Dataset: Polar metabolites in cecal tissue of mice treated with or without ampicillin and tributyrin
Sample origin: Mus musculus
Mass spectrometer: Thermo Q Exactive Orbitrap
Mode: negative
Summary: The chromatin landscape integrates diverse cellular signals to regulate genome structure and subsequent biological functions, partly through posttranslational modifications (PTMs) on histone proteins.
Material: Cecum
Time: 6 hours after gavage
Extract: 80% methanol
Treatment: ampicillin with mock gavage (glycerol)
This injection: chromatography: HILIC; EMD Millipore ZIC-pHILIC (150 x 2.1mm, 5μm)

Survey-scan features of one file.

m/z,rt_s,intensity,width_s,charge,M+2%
168.043,910,1.0e6,17,1,-
267.072,910,4.4e5,17,1,5
78.959,912,7.3e5,15,-,-
110.985,914,9.6e5,15,-,-
257.078,914,4.7e5,13,1,-
262.057,916,1.2e6,15,1,2
145.014,918,3.3e5,51,-,-
146.046,919,3.7e7,15,1,1
128.035,919,3.1e6,17,1,1
102.056,919,1.3e6,15,1,-
106.041,919,6.5e5,10,-,-
152.060,919,6.3e5,15,-,-
161.045,919,5.5e5,19,1,-
488.162,920,3.6e5,15,1,5
188.056,921,9.1e5,15,1,-
243.062,925,6.9e5,13,1,-
207.051,927,4.1e5,17,1,-
650.215,927,1.9e6,11,1,8
179.056,929,6.2e5,17,1,-
225.061,931,2.3e6,19,1,-
128.010,931,4.2e5,90,-,-
549.167,933,6.5e6,17,1,6
503.162,933,2.9e6,17,1,5
106.041,935,4.7e5,17,-,-
636.199,935,4.1e6,11,1,7
695.189,935,9.6e5,19,1,8
132.030,936,1.4e7,19,1,1
88.040,936,9.3e5,19,-,-
137.041,936,6.9e5,19,-,-
240.051,936,3.3e5,15,1,-
273.007,938,3.9e6,19,1,4
174.041,940,3.5e6,13,1,1
147.030,946,2.4e6,46,1,-
191.020,948,2.1e6,59,-,-
129.019,948,2.0e6,48,1,-
87.009,948,1.2e6,59,1,1
57.034,948,3.2e5,50,-,-
85.030,950,6.0e5,21,1,-
171.006,952,4.1e6,16,1,-
209.030,952,4.5e5,29,1,-
111.009,954,4.4e5,52,-,-
173.009,956,5.0e5,18,1,-
558.065,956,6.3e5,18,1,5
298.024,960,5.7e5,22,1,4
357.104,965,6.3e5,17,1,3
632.100,970,4.7e5,12,1,4
210.029,971,4.0e6,15,1,1
78.959,971,3.9e6,17,-,-
96.970,971,2.8e6,17,-,-
133.014,971,2.0e6,15,1,1
192.018,971,7.5e5,15,1,-
606.075,971,8.9e6,13,1,5
117.019,973,5.8e6,15,1,1
135.030,973,7.5e5,29,1,-
73.029,973,4.6e5,17,-,-
106.041,973,3.4e5,13,-,-
242.997,975,8.4e5,19,1,4
613.140,975,1.8e6,15,1,6
59.014,977,6.2e5,19,1,5
347.040,977,5.1e5,15,1,3
103.004,979,2.1e6,17,1,1
112.040,979,7.2e5,23,1,-
112.052,981,5.6e5,23,1,-
140.012,983,3.3e6,23,1,1
147.030,983,2.1e6,16,1,1
448.113,987,7.7e5,33,1,3
193.035,991,1.1e6,18,1,2
333.059,993,4.4e5,14,1,4
128.010,995,5.4e5,31,1,2
145.014,998,1.8e6,14,1,1
101.025,998,1.1e6,18,1,-
254.982,1002,1.1e6,23,-,-
112.052,1006,3.2e5,23,-,-
445.053,1007,5.1e5,15,1,3
503.162,1007,4.2e5,21,1,5
601.139,1007,4.0e5,13,1,6
763.192,1014,3.5e6,21,1,9
96.970,1016,6.3e6,71,-,-
711.220,1016,6.6e6,17,1,9
665.215,1016,6.3e6,17,1,8
133.014,1021,4.9e7,19,1,1
115.004,1021,3.8e6,19,1,-
71.014,1023,6.9e5,21,1,-
176.936,1029,3.7e5,40,-,-
194.946,1031,4.8e5,40,-,-
505.989,1031,1.1e6,19,1,3
565.048,1037,3.5e6,16,1,5
207.015,1044,1.5e6,21,1,2
135.030,1046,6.1e6,23,1,1
610.167,1049,3.7e5,18,1,6
223.046,1050,1.3e6,18,1,2
314.019,1050,1.1e6,21,1,5
128.010,1050,3.8e5,29,-,-
152.986,1052,6.1e5,18,1,4
124.007,1052,4.0e5,18,1,5
195.992,1054,6.9e5,16,1,5
191.020,1068,8.4e5,70,-,-
209.030,1070,2.1e6,21,1,2
535.085,1076,5.6e5,18,2,-
128.010,1081,7.1e5,33,1,-
